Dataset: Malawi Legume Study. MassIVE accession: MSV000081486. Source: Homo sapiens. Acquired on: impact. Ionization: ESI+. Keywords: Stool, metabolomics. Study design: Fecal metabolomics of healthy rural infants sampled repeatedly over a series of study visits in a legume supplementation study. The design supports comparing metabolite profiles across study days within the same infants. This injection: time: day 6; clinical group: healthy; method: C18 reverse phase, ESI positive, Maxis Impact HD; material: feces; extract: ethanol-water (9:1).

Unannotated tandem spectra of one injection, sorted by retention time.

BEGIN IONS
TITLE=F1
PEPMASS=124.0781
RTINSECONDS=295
120.9835 100
END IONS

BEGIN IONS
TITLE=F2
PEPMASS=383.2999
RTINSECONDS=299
81.0703 52
85.0267 100
95.0754 47
109.0631 45
144.1008 47
217.1121 41
257.0122 41
345.1120 55
357.6967 42
381.2451 62
END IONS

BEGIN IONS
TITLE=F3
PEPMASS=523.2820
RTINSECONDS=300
165.0497 9
192.1507 7
362.1801 13
381.1977 10
410.3474 7
464.2087 92
465.2110 37
493.5498 7
520.2950 8
523.2781 100
END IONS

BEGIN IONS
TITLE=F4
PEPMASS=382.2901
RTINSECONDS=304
85.0285 6
109.0990 3
139.1144 3
144.1030 3
147.1167 3
203.1817 2
251.9358 3
287.1582 3
343.1245 3
382.2944 100
END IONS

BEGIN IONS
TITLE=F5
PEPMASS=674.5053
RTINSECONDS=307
169.9928 29
175.1344 28
288.0475 25
301.0240 36
418.9315 29
435.8800 25
521.9868 25
565.0976 32
658.4811 31
674.4954 100
END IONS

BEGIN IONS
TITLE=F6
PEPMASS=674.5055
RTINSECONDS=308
80.0528 20
117.0891 39
175.1326 27
219.1341 22
233.1749 22
283.0175 18
323.9101 22
614.0706 21
657.4893 37
674.4985 100
END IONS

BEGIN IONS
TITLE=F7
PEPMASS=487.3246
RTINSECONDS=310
95.0859 10
162.1100 11
273.1941 11
297.2701 10
313.2809 9
364.9245 9
411.1982 21
429.2077 10
438.4825 8
487.3255 100
END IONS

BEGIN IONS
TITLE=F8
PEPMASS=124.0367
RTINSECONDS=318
109.0325 37
113.9622 49
119.0345 100
END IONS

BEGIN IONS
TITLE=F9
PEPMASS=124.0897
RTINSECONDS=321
83.0584 11
84.0455 6
116.9690 3
124.0870 100
END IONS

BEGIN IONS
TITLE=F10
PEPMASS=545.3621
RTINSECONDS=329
86.0953 13
143.0948 10
203.0684 12
248.1391 10
267.8664 11
296.1149 12
348.2969 12
371.1588 12
521.5231 14
545.3672 100
END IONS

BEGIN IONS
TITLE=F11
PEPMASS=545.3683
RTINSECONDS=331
127.0711 14
166.0541 12
166.0864 9
181.1377 11
310.8915 12
424.7029 11
425.8333 9
503.2005 10
528.0441 9
545.3701 100
END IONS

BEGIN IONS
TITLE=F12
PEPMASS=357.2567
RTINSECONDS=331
85.0984 7
163.0776 6
176.9898 7
199.9435 8
215.2003 7
219.0845 6
257.2788 11
300.0893 6
345.9231 7
357.2615 100
END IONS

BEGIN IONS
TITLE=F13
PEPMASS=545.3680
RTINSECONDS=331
126.0252 9
183.9507 9
253.0484 8
349.9867 9
442.9900 10
483.2406 9
493.0306 8
502.3310 10
543.2343 8
545.3668 100
END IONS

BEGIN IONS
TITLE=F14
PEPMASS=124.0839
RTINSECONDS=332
83.0607 4
107.0865 4
124.0868 100
END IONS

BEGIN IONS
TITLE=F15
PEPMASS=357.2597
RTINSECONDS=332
85.0269 9
132.0893 5
135.1126 6
197.1900 5
210.8978 5
216.9626 7
296.9422 6
329.1810 5
355.2882 9
357.2631 100
END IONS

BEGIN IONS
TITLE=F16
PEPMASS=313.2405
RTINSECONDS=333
105.0343 33
141.1259 12
149.0601 100
168.0365 21
197.1527 12
213.1298 12
230.1492 13
291.1699 14
307.1581 14
311.2795 14
END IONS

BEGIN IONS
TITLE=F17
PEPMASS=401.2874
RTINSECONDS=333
161.1313 5
163.1512 6
227.0819 7
342.0009 5
350.9584 5
365.9481 5
381.2463 6
391.0256 5
399.3038 19
401.2856 100
END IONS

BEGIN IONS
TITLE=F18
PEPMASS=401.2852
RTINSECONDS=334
99.1176 7
123.0089 7
133.0640 8
168.9731 8
259.0138 8
264.8933 8
335.0917 8
346.9912 7
399.3136 11
401.2854 100
END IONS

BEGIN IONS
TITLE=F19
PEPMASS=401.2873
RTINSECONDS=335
85.0603 8
133.0699 7
237.0334 7
241.9465 8
243.9360 8
350.9936 9
377.0037 9
399.2418 11
399.3043 32
401.2889 100
END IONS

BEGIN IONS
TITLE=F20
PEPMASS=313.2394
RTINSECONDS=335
137.0737 10
140.9982 6
149.0595 100
150.0608 11
230.1155 12
250.9014 8
250.9421 10
277.2208 6
295.2194 6
311.1727 6
END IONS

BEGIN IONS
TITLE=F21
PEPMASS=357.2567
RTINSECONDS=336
85.0307 100
94.0303 47
97.0919 40
127.0787 67
139.1011 65
175.0848 42
221.9998 58
261.0368 51
285.1709 49
349.0564 40
END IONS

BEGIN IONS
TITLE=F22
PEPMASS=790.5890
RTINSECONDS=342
118.0972 18
168.0381 36
175.1326 36
184.0716 46
271.0299 18
489.3124 14
567.3204 17
609.0841 18
710.4579 15
790.5797 100
END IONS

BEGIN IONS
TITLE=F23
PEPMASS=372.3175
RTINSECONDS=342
85.0274 25
111.1125 8
161.1279 5
162.1680 7
171.1205 5
175.1141 6
243.9410 6
358.0045 6
370.2931 33
372.3127 100
END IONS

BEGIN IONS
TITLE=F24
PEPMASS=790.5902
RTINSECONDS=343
184.0752 72
261.0174 23
390.8188 25
398.2038 28
705.0891 27
743.4280 25
747.0550 22
750.5383 25
772.8467 22
790.5889 100
END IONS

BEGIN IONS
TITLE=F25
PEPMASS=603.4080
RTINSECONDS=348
134.9796 8
209.1116 10
341.3134 14
391.1867 9
542.0712 8
557.2776 18
588.8469 10
601.3451 9
601.4023 10
603.4084 100
END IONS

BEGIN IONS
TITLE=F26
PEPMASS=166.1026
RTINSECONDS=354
84.9563 47
85.0426 16
107.0581 14
117.0341 17
124.0867 100
125.0915 49
125.9841 24
143.0637 13
149.0701 9
149.1131 14
END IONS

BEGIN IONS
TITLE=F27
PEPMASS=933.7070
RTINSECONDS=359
319.1959 7
337.2064 37
338.2112 7
343.2223 14
355.2163 100
356.2224 18
373.2274 13
635.4577 100
636.4578 32
637.4654 9
END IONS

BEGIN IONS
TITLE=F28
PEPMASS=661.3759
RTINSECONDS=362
209.9619 6
337.2281 5
339.1708 5
356.8851 5
363.0902 7
419.1502 4
517.1461 5
643.1118 4
658.0577 4
661.3810 100
END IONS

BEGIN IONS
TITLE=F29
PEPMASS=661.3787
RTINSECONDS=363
145.0524 5
162.1126 5
181.0792 6
195.1173 6
219.0475 7
262.9387 5
375.0661 6
626.3210 6
659.3720 5
661.3781 100
END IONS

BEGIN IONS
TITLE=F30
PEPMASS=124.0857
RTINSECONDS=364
83.0587 1
84.9573 1
124.0872 100
END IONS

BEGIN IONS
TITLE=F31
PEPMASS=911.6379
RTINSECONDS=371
105.0600 7
117.0890 10
126.0922 7
300.1409 6
496.2101 9
574.1490 12
682.5450 8
843.9147 8
871.4832 7
911.6260 100
END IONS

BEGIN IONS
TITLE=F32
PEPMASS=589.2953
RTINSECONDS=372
120.0868 7
180.1011 41
210.1260 7
286.1337 7
299.1383 100
300.1424 27
301.1537 31
303.1664 25
464.2164 14
465.2175 8
END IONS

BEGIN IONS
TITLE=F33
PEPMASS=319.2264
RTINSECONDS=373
84.0797 4
87.9764 6
153.0253 7
157.1323 4
170.0306 6
184.0774 5
214.9517 6
215.9543 5
286.1618 7
319.2267 100
END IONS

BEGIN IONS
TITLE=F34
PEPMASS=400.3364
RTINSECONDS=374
85.0278 51
133.0642 23
151.0679 18
303.1168 17
330.9877 25
332.9537 19
336.9715 20
341.2733 24
356.1864 19
398.3269 100
END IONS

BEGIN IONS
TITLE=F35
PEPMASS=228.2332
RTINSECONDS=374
82.0282 6
97.0665 9
114.9687 6
135.0517 8
159.1007 6
189.1103 7
211.1017 8
211.1330 11
219.0274 6
228.2350 100
END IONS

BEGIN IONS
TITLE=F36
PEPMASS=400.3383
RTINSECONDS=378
85.0279 40
133.0886 7
135.0084 9
151.1475 6
171.0280 6
187.0064 9
299.1506 5
335.1858 5
398.3233 30
400.3436 100
END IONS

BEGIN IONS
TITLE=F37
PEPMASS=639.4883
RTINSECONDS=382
165.0967 14
321.2101 15
324.1464 11
337.1075 16
339.2220 77
340.2195 21
357.2297 33
358.2327 30
375.2347 22
639.4901 100
END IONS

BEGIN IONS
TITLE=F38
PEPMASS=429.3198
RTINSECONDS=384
97.1055 8
168.0443 9
249.2578 5
310.2140 6
318.0098 5
409.2679 7
423.7269 7
426.3573 6
427.3635 24
429.3204 100
END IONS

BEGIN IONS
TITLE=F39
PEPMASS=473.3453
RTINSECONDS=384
109.1016 11
141.0548 8
144.0032 10
147.1167 7
154.0904 10
291.1706 7
303.1883 9
356.9574 10
433.2399 10
473.3446 100
END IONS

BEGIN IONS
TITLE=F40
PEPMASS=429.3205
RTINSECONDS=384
85.0275 9
101.0458 9
119.0114 12
146.0439 9
149.0656 10
226.9515 9
243.0458 10
398.9087 13
427.3548 11
429.3249 100
END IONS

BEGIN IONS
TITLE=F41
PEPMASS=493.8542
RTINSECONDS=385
104.1065 46
184.0726 100
185.0724 7
202.0562 5
258.1126 7
313.2693 4
353.3112 11
354.2957 6
451.5394 5
491.3331 12
END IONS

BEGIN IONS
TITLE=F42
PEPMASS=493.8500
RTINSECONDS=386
81.0294 6
104.0910 7
104.1063 28
124.9989 17
163.0164 9
184.0742 100
185.0770 14
186.1315 6
203.1182 7
295.2615 7
END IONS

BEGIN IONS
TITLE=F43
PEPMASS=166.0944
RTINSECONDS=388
83.0585 6
84.9572 11
85.0418 8
102.9728 6
107.0571 6
124.0862 86
125.0709 12
161.9930 8
162.0117 11
166.0959 100
END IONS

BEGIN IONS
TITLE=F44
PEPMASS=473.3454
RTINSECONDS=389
83.0826 13
133.0691 9
343.2231 18
362.7185 9
373.0891 8
420.2452 8
433.2340 13
471.3152 8
471.4268 8
473.3493 100
END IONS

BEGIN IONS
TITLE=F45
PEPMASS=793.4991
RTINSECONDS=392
88.0477 7
182.9981 7
341.1833 8
367.2641 8
433.2405 9
498.2569 7
538.5181 8
789.5409 7
790.6234 8
793.4956 100
END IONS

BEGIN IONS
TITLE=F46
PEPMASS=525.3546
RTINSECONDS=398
104.1104 21
106.0485 12
111.1210 13
184.0739 32
339.2870 16
341.3045 73
421.2822 14
509.4009 19
522.3541 23
525.3491 100
END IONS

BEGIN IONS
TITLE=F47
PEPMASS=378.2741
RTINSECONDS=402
79.0574 57
137.0071 32
170.9156 49
207.1837 52
252.2348 32
273.1866 34
287.2459 43
319.2234 46
336.2849 32
378.2692 100
END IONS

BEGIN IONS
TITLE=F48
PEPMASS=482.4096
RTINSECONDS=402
104.1084 12
124.9965 14
184.0753 14
283.1773 100
313.2780 10
337.1048 14
339.2924 31
403.8318 10
465.3802 24
480.3406 52
END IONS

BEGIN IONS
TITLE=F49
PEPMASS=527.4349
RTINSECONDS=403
88.0358 24
89.0616 43
133.0860 52
177.1191 15
327.2018 100
328.2051 37
341.3062 25
509.4155 18
525.3511 20
525.8663 22
END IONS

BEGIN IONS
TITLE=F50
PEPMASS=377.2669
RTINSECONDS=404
149.0575 6
149.1549 6
158.9643 7
195.1278 11
259.2362 9
307.1254 6
329.7562 7
359.2245 6
375.1624 5
377.2718 100
END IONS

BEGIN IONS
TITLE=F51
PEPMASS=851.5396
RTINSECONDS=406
87.0424 8
123.0055 8
301.1595 9
543.3580 10
712.5108 12
805.5264 19
806.5516 10
847.5765 14
848.6039 8
851.5386 100
END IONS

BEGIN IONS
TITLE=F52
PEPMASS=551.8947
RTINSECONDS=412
81.0304 85
117.0917 65
192.9457 48
215.1490 100
233.1903 68
244.1670 86
389.2469 66
534.3224 48
543.8822 72
549.2823 83
END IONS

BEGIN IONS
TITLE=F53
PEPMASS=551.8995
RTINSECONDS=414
81.0303 80
117.0903 100
135.1159 47
186.1182 50
243.0644 53
305.8841 62
384.1613 73
447.3326 47
469.7416 50
543.3898 48
END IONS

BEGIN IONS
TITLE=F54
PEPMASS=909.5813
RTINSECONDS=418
104.1077 6
173.0165 6
357.9924 5
389.1626 5
446.9707 5
825.4288 6
863.5767 6
905.6301 7
906.5234 5
909.5832 100
END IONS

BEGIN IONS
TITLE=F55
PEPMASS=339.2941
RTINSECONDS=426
81.0696 7
85.1058 5
97.1004 3
137.0568 3
173.0051 3
209.0817 3
252.0294 4
275.7023 3
337.1066 100
339.2923 14
END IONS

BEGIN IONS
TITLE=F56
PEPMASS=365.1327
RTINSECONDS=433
102.0526 39
138.1064 62
151.0962 100
163.0753 34
217.1142 38
292.1475 33
308.2658 39
337.2031 33
357.6926 57
363.1898 38
END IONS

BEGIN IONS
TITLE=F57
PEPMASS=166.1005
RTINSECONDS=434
81.0361 5
82.0238 6
84.9599 4
124.0679 4
124.0880 100
125.0861 10
166.0994 79
END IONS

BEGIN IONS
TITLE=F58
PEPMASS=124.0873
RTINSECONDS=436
84.0585 1
124.0881 100
END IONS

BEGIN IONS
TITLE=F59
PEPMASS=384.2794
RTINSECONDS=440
87.0428 34
109.1003 48
135.0050 34
145.1347 31
169.0385 48
189.1667 31
275.2049 26
285.9131 31
312.1164 44
384.2831 100
END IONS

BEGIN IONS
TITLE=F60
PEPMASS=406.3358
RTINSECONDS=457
123.0721 8
126.0262 7
137.1001 9
168.0395 7
184.0794 9
235.2404 9
314.0797 8
349.1657 8
398.1708 7
406.3355 100
END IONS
